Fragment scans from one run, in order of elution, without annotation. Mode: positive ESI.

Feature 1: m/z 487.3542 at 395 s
233.0570 64
262.1078 60
315.2482 84
323.9635 60
377.2289 100
434.2103 70
442.8553 58
467.3236 86
470.3377 58
485.2567 74

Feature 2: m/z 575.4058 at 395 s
95.0792 10
125.0977 10
133.0839 9
177.1320 13
337.1026 9
355.2338 10
461.2903 10
500.9936 14
550.8327 11
575.4120 100

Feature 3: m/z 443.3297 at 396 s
131.0858 16
168.1060 11
181.0576 11
333.1864 15
389.7274 20
420.2607 13
424.1644 10
425.2890 11
441.2657 12
443.3325 100

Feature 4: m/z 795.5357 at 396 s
239.1278 11
314.1178 11
349.1941 11
372.2097 15
379.9607 14
450.2873 12
474.1937 12
524.2672 14
611.5640 11
795.5465 100

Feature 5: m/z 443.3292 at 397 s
131.0674 77
201.0287 91
221.0545 77
225.0757 86
225.2371 77
281.9729 83
409.2652 80
419.2238 86
426.2582 100
426.3486 80

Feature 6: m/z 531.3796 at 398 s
115.0399 8
175.9859 7
275.1095 10
343.1982 8
352.9659 9
373.2047 8
382.1758 9
422.2667 9
508.2307 9
531.3861 100

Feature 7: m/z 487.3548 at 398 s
86.1141 7
89.0606 6
223.0574 6
235.2047 6
251.0926 8
277.1612 7
299.9368 7
341.6835 7
475.2471 8
487.3600 100

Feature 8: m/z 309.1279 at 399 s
121.1006 28
149.1327 14
161.0876 15
164.9704 8
169.1245 10
181.0842 13
199.1441 13
236.0669 12
309.1301 100

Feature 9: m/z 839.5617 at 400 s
156.0896 6
184.0683 8
237.1789 7
291.0809 7
529.3145 7
591.3005 9
636.7767 9
676.1890 7
762.7874 8
839.5720 100

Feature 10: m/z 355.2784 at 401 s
93.0664 13
132.0517 22
211.0672 12
257.9614 12
267.9264 12
314.9717 17
337.2145 12
349.2082 16
353.1610 17
355.2835 100

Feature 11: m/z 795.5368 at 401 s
225.1532 6
231.1965 4
369.2716 6
450.4257 5
638.3502 5
671.5359 6
779.3597 5
791.5711 7
792.5747 5
795.5435 100

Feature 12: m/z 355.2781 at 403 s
110.9755 13
165.0934 10
177.1081 11
219.0901 15
283.0979 16
320.2106 11
331.2914 10
349.3168 12
353.2957 9
355.2819 100

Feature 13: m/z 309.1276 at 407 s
133.1020 10
203.0298 10
270.1509 9
276.8717 11
286.8661 10
289.2083 6
307.0872 8
307.1431 4
307.2617 6
309.1307 100

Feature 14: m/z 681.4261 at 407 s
133.0813 61
327.0059 100
365.1275 83
367.2310 67
377.8782 74
415.2249 67
468.3176 67
563.3484 67
615.7214 63
679.4188 100

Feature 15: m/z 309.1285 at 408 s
141.1250 11
159.0993 9
236.8780 6
238.8253 13
257.8651 9
276.8460 13
307.1147 13
307.1392 7
307.1985 17
309.1299 100

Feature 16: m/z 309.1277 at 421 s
167.1084 9
185.8373 11
225.0972 11
254.8658 14
275.2689 8
275.8276 10
289.1584 12
296.1833 15
307.1754 9
309.1307 100

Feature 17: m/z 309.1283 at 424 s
96.0855 14
123.1151 18
137.0946 11
150.1337 16
161.9682 11
177.1076 13
293.2079 18
307.1446 18
307.2568 18
309.1310 100

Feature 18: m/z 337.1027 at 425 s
151.1165 17
157.1064 14
238.9612 11
278.2533 10
285.1755 12
299.1684 14
318.3777 14
333.8843 9
335.2539 17
337.1077 100

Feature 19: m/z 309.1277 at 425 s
85.1008 18
111.1181 16
151.1116 21
171.1038 18
185.9781 14
189.1007 14
207.1165 16
216.1140 18
219.9869 14
309.1317 100

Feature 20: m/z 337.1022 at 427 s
97.1016 23
153.0889 15
259.1339 18
276.9396 16
279.2111 18
316.1575 16
329.7672 16
332.8847 21
334.6929 21
337.1065 100

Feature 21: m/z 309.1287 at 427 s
119.0734 22
121.1051 16
182.0639 14
185.1807 13
223.0905 13
253.1420 14
277.1684 16
293.2871 13
307.1471 21
309.1320 100

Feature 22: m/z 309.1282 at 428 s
137.1370 18
200.8510 12
221.8846 10
266.0624 11
276.1680 15
287.0724 16
288.0855 15
288.9142 14
307.1471 19
309.1320 100

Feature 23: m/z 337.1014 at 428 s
125.0197 15
135.1132 11
212.0931 28
269.1312 9
295.2344 20
296.9066 20
335.1704 18
335.2178 9
337.1062 100

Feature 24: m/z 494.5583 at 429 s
145.1064 26
270.3172 22
281.1812 16
323.7161 28
406.8359 19
418.8777 18
448.9148 17
456.1505 23
479.3943 36
494.5636 100

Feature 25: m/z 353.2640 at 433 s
99.0480 17
175.1048 16
177.0815 15
184.0765 14
310.3136 17
331.2151 14
331.2940 25
331.3136 16
335.1337 15
353.2645 100

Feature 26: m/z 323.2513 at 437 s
130.9758 15
195.1200 16
220.8820 18
275.9021 18
283.0197 16
307.2191 14
307.2784 13
321.2364 16
323.2553 100

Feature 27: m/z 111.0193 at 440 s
97.9508 62
100.0113 62
106.0199 100

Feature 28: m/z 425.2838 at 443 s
157.1292 5
234.8969 3
275.9531 3
297.2191 4
391.7588 3
399.8490 3
406.7397 5
410.2697 4
410.4189 4
425.2874 100

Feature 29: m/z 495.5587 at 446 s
184.8823 26
197.0445 35
204.9210 30
270.3066 31
326.1168 28
472.1867 30
472.4724 27
475.3380 30
484.1577 35
495.5648 100

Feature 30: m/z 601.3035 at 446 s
145.1036 32
179.0663 35
189.1635 26
259.0327 34
315.0929 38
333.0728 30
443.1685 37
449.7622 25
499.2363 27
601.3116 100

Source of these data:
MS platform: maXis
Study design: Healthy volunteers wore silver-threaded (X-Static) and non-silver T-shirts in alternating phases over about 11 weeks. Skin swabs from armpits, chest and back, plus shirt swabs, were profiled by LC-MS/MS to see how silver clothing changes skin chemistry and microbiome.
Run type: blank
Method: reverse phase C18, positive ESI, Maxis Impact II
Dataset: Lululemon clothes study
Tags: clothes, beauty
Repository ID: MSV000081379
